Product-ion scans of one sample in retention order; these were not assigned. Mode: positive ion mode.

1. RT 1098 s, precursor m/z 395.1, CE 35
TOP [50-100%]: 233.0. HIGH [15-50%]: 377.0. MID [4-15%]: 215.1 185.1.

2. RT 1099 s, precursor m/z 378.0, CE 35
TOP [50-100%]: 310.0.

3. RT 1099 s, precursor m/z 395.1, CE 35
TOP [50-100%]: 233.0. HIGH [15-50%]: 377.0. MID [4-15%]: 215.1 185.1.

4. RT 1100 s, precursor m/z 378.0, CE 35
TOP [50-100%]: 310.0.

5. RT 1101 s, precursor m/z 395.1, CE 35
TOP [50-100%]: 233.0. HIGH [15-50%]: 377.1. MID [4-15%]: 215.0 185.0.

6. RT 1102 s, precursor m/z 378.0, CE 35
TOP [50-100%]: 310.0.

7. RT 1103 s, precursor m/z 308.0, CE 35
TOP [50-100%]: 280.0 266.0 244.0. HIGH [15-50%]: 202.1. MID [4-15%]: 245.1 209.1 208.1 175.1. LOW [0-4%]: 238.0 216.2 180.1.

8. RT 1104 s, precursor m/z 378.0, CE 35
TOP [50-100%]: 310.0.

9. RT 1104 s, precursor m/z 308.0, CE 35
TOP [50-100%]: 280.0 265.9 244.1. HIGH [15-50%]: 202.0. MID [4-15%]: 245.1 209.1 208.1 175.1. LOW [0-4%]: 238.0 223.0 216.1 180.1.

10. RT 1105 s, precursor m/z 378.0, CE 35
TOP [50-100%]: 310.0.

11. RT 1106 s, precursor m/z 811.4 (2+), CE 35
TOP [50-100%]: 736.6. HIGH [15-50%]: 788.2 680.1. MID [4-15%]: 1222.6 1221.6 1165.6 1164.5 1066.5 1065.5 801.8 793.2 789.0 737.5 723.1 722.4 681.0 666.5 665.8.

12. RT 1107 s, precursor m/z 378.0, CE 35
TOP [50-100%]: 310.0.

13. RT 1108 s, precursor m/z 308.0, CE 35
TOP [50-100%]: 280.0 265.9 244.1. HIGH [15-50%]: 202.0. MID [4-15%]: 245.1 209.1 208.1 175.0. LOW [0-4%]: 238.0 216.1 180.1.

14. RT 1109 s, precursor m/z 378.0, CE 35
TOP [50-100%]: 309.9.

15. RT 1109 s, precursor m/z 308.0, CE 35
TOP [50-100%]: 280.0 244.1. HIGH [15-50%]: 265.9 202.0. MID [4-15%]: 245.1 209.1 208.1 175.0. LOW [0-4%]: 238.0 222.9 216.1 180.1.

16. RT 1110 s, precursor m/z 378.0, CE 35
TOP [50-100%]: 309.9.

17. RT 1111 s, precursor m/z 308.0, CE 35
TOP [50-100%]: 280.0 265.9 244.1. HIGH [15-50%]: 202.1. MID [4-15%]: 245.0 209.1 208.1 175.0. LOW [0-4%]: 238.0 223.0 216.0 180.1.

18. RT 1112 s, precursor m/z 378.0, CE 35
TOP [50-100%]: 310.0.

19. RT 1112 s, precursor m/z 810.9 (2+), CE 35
TOP [50-100%]: 737.0 736.4. HIGH [15-50%]: 1164.5 788.1 722.6 680.4 679.8 666.1. MID [4-15%]: 1222.6 1221.5 1165.6 1066.5 1065.5 994.5 801.8 794.0 793.2 727.8.

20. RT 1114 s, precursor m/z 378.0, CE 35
TOP [50-100%]: 310.0.

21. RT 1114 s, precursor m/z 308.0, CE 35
TOP [50-100%]: 280.0 265.9 244.1. HIGH [15-50%]: 202.1. MID [4-15%]: 245.1 209.1 208.1 175.0. LOW [0-4%]: 238.1 216.2 180.1.

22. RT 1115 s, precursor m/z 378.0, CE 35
TOP [50-100%]: 310.0.

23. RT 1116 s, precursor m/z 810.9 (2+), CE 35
TOP [50-100%]: 736.6. HIGH [15-50%]: 1164.5 788.1 680.5 679.9. MID [4-15%]: 1222.6 1221.5 1165.5 1066.5 1065.4 794.1 793.2 737.4 722.6 666.1. LOW [0-4%]: 994.4 801.7 727.7.

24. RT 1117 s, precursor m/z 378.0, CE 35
TOP [50-100%]: 310.0.

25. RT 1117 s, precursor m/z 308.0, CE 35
TOP [50-100%]: 280.0 265.9 244.0. HIGH [15-50%]: 202.0. MID [4-15%]: 245.1 209.2 208.1 175.0. LOW [0-4%]: 238.0 223.1 216.1 180.1.

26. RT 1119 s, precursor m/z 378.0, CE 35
TOP [50-100%]: 310.0.

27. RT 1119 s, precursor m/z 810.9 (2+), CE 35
TOP [50-100%]: 736.6. HIGH [15-50%]: 1164.5 788.1 680.1. MID [4-15%]: 1222.6 1221.6 1165.6 1065.5 793.1 737.4 727.7 723.1 722.4 681.0 666.1. LOW [0-4%]: 1066.5 994.5 801.7.

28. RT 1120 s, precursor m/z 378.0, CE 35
TOP [50-100%]: 310.0.

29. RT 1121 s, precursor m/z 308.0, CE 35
TOP [50-100%]: 280.0 244.1. HIGH [15-50%]: 266.0 202.0. MID [4-15%]: 245.0 209.2 208.1 175.1. LOW [0-4%]: 238.0 223.0 216.2 180.1.

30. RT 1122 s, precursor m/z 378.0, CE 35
TOP [50-100%]: 310.0.

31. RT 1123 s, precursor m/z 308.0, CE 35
TOP [50-100%]: 280.0 265.9 244.1. HIGH [15-50%]: 202.1. MID [4-15%]: 245.1 209.1 208.1 175.0. LOW [0-4%]: 238.0 216.1 180.1.

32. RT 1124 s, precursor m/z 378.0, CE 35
TOP [50-100%]: 310.0.

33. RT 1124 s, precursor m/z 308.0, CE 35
TOP [50-100%]: 280.0 265.9 244.1. HIGH [15-50%]: 202.0. MID [4-15%]: 245.1 209.2 208.2 175.1. LOW [0-4%]: 238.0 223.0 216.1 180.1.

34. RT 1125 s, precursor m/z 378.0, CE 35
TOP [50-100%]: 310.0.

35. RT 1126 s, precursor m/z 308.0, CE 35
TOP [50-100%]: 280.0 265.9 244.1. HIGH [15-50%]: 202.0. MID [4-15%]: 245.1 209.1 208.1 175.0. LOW [0-4%]: 238.1 223.1 216.1 180.1.

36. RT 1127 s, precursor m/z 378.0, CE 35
TOP [50-100%]: 310.0.

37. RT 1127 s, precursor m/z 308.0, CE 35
TOP [50-100%]: 280.0 266.0 244.0. HIGH [15-50%]: 202.0. MID [4-15%]: 245.1 209.1 208.1 175.1. LOW [0-4%]: 238.0 180.1.

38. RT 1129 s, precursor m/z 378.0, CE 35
TOP [50-100%]: 310.0.

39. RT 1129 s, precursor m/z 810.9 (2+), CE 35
TOP [50-100%]: 737.0 736.3 680.1. HIGH [15-50%]: 1165.5 1164.6 788.5 787.9 665.8. MID [4-15%]: 1222.6 1221.6 1066.6 1065.4 994.5 793.6 727.7 723.0 722.4 666.5.

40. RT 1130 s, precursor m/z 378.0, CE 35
TOP [50-100%]: 310.0.

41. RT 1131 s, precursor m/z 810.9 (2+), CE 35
TOP [50-100%]: 736.6. HIGH [15-50%]: 1164.5 788.1 680.5 679.8 666.1. MID [4-15%]: 1222.5 1221.6 1165.6 1066.5 1065.5 994.5 793.6 737.5 727.6 723.2 722.4. LOW [0-4%]: 801.6.

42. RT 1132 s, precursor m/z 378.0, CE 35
TOP [50-100%]: 310.0.

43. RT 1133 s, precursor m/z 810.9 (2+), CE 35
TOP [50-100%]: 736.6 680.1. HIGH [15-50%]: 1164.6. MID [4-15%]: 1222.6 1221.6 1165.6 1066.5 1065.5 793.4 792.8 788.5 787.9 737.5 728.0 722.6 681.0 666.1. LOW [0-4%]: 994.5.

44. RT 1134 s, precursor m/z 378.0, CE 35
TOP [50-100%]: 310.0.

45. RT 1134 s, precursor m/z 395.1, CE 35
TOP [50-100%]: 233.0. HIGH [15-50%]: 377.0. MID [4-15%]: 215.0 185.1.

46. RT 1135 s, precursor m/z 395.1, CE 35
TOP [50-100%]: 233.0. HIGH [15-50%]: 377.1. MID [4-15%]: 215.0 185.0.

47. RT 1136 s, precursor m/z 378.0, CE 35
TOP [50-100%]: 310.0.

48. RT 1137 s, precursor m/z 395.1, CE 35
TOP [50-100%]: 233.0. HIGH [15-50%]: 377.1. MID [4-15%]: 215.0 185.1.

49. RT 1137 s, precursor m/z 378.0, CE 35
TOP [50-100%]: 310.0.

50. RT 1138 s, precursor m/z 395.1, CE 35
TOP [50-100%]: 233.0. HIGH [15-50%]: 377.1. MID [4-15%]: 215.0 185.0.

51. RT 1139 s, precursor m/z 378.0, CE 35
TOP [50-100%]: 310.0.

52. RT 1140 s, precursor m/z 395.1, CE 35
TOP [50-100%]: 233.0. HIGH [15-50%]: 377.1. MID [4-15%]: 215.1 185.1.

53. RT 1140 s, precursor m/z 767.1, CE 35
TOP [50-100%]: 749.3 395.1. HIGH [15-50%]: 731.1. MID [4-15%]: 748.7 713.3 677.3 647.2 587.1 568.9 233.1. LOW [0-4%]: 707.2 659.3 629.2 605.2 551.0 443.2 425.2 377.0.

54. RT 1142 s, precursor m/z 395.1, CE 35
TOP [50-100%]: 233.0. HIGH [15-50%]: 377.1. MID [4-15%]: 215.1 185.1.

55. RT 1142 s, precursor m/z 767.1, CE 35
TOP [50-100%]: 749.2 395.1. HIGH [15-50%]: 731.1. MID [4-15%]: 713.1 677.2 659.3 647.2 587.2 443.1 425.2 233.0. LOW [0-4%]: 707.2 689.2 613.6 605.1 568.7 550.9 377.1.

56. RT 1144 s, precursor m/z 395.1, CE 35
TOP [50-100%]: 233.0. HIGH [15-50%]: 377.1. MID [4-15%]: 215.1 185.1.

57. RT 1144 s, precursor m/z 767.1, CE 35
TOP [50-100%]: 749.3 395.1. HIGH [15-50%]: 731.1. MID [4-15%]: 713.1 707.3 689.3 677.3 647.2 587.2 569.1 443.2 425.2. LOW [0-4%]: 659.3 629.2 605.1 551.0 451.2 233.1.

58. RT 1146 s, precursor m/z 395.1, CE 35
TOP [50-100%]: 233.0. HIGH [15-50%]: 377.1. MID [4-15%]: 215.0 185.1.

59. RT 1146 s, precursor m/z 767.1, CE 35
TOP [50-100%]: 749.2. HIGH [15-50%]: 731.2 395.0. MID [4-15%]: 713.2 707.2 677.2 647.2 587.1 443.1 425.2. LOW [0-4%]: 689.3 671.2 659.1 629.2 605.2 569.1.

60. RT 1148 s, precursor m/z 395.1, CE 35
TOP [50-100%]: 233.0. HIGH [15-50%]: 377.0. MID [4-15%]: 215.1 185.0.

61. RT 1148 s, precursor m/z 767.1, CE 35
TOP [50-100%]: 749.2. HIGH [15-50%]: 731.2 395.1. MID [4-15%]: 713.2 677.3 659.2 647.1 587.1 443.2 425.2. LOW [0-4%]: 707.3 689.2 671.2 629.2 605.3 569.0.

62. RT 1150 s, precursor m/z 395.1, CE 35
TOP [50-100%]: 233.0. HIGH [15-50%]: 377.1. MID [4-15%]: 215.1 185.1.

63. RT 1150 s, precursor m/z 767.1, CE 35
TOP [50-100%]: 749.2. HIGH [15-50%]: 731.2 395.1. MID [4-15%]: 713.3 707.2 677.2 647.2 587.2 569.0 443.2 425.2. LOW [0-4%]: 689.3 671.2 659.2 629.2 605.2 451.2.

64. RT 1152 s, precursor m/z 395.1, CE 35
TOP [50-100%]: 233.0. HIGH [15-50%]: 377.1. MID [4-15%]: 215.0 185.1.

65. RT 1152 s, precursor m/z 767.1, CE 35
TOP [50-100%]: 749.2. HIGH [15-50%]: 731.1. MID [4-15%]: 713.2 707.2 677.2 647.2 587.1 443.2 425.2 395.1. LOW [0-4%]: 689.2 659.2 629.2 605.1 569.0 451.1.

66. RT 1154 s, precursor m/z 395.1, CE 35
TOP [50-100%]: 233.1. HIGH [15-50%]: 377.1. MID [4-15%]: 215.1 185.0.

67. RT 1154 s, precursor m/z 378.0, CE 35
TOP [50-100%]: 310.0.

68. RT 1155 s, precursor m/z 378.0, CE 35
TOP [50-100%]: 309.9.

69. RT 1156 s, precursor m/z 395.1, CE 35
TOP [50-100%]: 233.0. HIGH [15-50%]: 377.1. MID [4-15%]: 215.0 185.1.

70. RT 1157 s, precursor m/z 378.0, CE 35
TOP [50-100%]: 309.9.

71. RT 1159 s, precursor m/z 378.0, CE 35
TOP [50-100%]: 310.0.

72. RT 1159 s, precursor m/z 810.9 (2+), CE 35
TOP [50-100%]: 737.0 736.3 679.8. HIGH [15-50%]: 1221.6 1165.6 1164.5 788.1 680.5 666.0. MID [4-15%]: 1222.6 1066.5 1065.4 994.5 801.7 793.2 727.8 723.1 722.4.

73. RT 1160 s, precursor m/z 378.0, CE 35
TOP [50-100%]: 310.0.

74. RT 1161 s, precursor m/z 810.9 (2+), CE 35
TOP [50-100%]: 737.0 736.4 680.0. HIGH [15-50%]: 1164.5 788.1 722.6 665.9. MID [4-15%]: 1222.5 1221.5 1165.6 1065.5 994.4 801.7 793.6 793.0 727.7 681.0 666.6.

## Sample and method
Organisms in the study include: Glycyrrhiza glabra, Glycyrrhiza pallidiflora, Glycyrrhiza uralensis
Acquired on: LTQ-FT (Thermo Fisher Scientific)
Sample: tissue: leaf; organism: Glycyrrhiza uralensis; isolate: KDRI2022_SE34_GU0001
Dataset: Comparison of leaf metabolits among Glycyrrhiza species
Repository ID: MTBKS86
